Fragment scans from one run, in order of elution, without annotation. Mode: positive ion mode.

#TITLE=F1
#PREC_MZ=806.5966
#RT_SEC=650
"m/z","int"
"184.0725","100"
"146.9804","26"
"749.5101","20"
"625.5148","16"
"264.2714","12"
"751.5237","11"
"627.5360","9"
"361.2753","8"
"750.5071","8"
"626.5170","7"
"605.5445","6"
"802.6696","6"
"185.0763","6"
"747.4872","5"
"603.5308","5"
"337.2772","4"

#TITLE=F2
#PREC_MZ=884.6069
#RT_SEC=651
"m/z","int"
"884.6017","100"
"184.0733","58"
"556.5282","11"
"538.5130","11"
"539.5311","10"
"557.5236","7"
"881.7148","6"
"305.9766","6"
"521.5069","5"
"628.5213","4"
"604.5427","4"
"307.1937","4"
"826.5750","4"
"162.9613","4"
"379.1199","4"
"828.6214","4"
"882.6447","3"
"284.0175","3"

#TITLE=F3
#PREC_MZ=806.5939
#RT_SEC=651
"m/z","int"
"184.0724","100"
"146.9819","30"
"749.5058","19"
"751.5276","18"
"625.5125","17"
"185.0756","10"
"627.5251","9"
"603.5392","9"
"750.5161","7"
"264.2687","7"
"361.2755","6"
"626.5227","5"
"802.6679","5"
"806.5876","5"
"362.2784","4"

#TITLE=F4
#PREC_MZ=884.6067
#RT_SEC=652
"m/z","int"
"884.6102","100"
"184.0717","30"
"185.0763","9"
"556.5257","7"
"557.5240","7"
"539.5305","4"
"882.7122","4"
"880.6983","4"
"881.6896","3"
"157.1039","3"
"509.2652","3"
"249.1803","3"
"339.1471","3"
"538.5173","3"
"703.5693","3"
"591.5099","3"
"186.0688","3"
"558.5334","2"

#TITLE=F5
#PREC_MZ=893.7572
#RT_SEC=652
"m/z","int"
"429.3716","100"
"184.0706","35"
"430.3785","22"
"822.6180","11"
"165.0940","9"
"189.1254","9"
"339.1806","9"
"164.9897","8"
"341.3177","8"
"113.0674","8"
"837.6073","8"
"267.1602","8"
"629.5435","8"
"407.2540","8"
"247.1389","8"
"247.1609","8"
"889.6176","8"
"179.1721","7"

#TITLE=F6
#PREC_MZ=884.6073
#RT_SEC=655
"m/z","int"
"884.6060","100"
"184.0728","16"
"185.0762","3"
"556.5355","2"
"881.7408","1"
"813.5886","1"
"209.0791","1"
"557.5293","1"
"603.5478","1"
"341.3113","1"
"539.5338","1"
"628.5497","1"
"817.5908","1"
"339.2011","1"
"882.7016","1"
"627.5242","1"
"881.6686","1"
"97.0634","1"

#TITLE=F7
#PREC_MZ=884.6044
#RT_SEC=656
"m/z","int"
"884.6057","100"
"184.0718","10"
"185.0750","2"
"557.5284","1"
"881.7174","1"
"627.5269","1"
"428.2139","1"
"181.0853","1"
"816.5876","1"
"123.0394","1"
"209.0818","1"
"219.2123","1"
"184.1264","1"
"321.1678","1"
"539.5356","1"
"259.1212","1"
"591.2706","1"
"583.4173","1"

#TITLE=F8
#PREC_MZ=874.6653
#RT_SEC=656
"m/z","int"
"184.0727","100"
"874.6611","11"
"872.6534","7"
"185.0765","4"
"816.6031","4"

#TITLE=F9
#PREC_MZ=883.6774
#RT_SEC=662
"m/z","int"
"453.3331","100"
"454.3368","28"
"187.0363","16"
"455.3411","5"
"184.0732","4"

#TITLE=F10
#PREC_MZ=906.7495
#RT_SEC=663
"m/z","int"
"184.0742","100"
"431.3521","35"
"904.7178","14"
"906.7410","10"
"186.0736","8"
"479.2178","8"
"433.3534","6"
"903.6918","6"
"902.7078","6"
"461.2901","5"
"477.2303","5"
"565.4261","5"
"294.0486","5"
"521.5117","5"
"344.1520","5"
"473.4021","5"
"429.0956","5"
"453.3461","5"

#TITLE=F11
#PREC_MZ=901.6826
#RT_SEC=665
"m/z","int"
"184.0741","100"
"898.6806","10"
"841.6066","8"
"901.6835","7"
"570.5400","5"
"225.2138","5"
"842.7333","4"
"899.5836","4"

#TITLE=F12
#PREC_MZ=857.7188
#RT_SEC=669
"m/z","int"
"184.0721","100"
"520.5063","48"
"264.2661","37"
"502.4952","10"
"844.6058","7"
"854.6972","7"
"185.0749","6"
"855.6966","4"
"490.4970","4"

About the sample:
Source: Homo sapiens
Instrument: maXis
Extract: ethyl acetate and methanol
Method: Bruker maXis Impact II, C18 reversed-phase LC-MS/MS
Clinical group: cystic fibrosis
Material: sputum
Data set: Longitudinal CF Sputum Samples
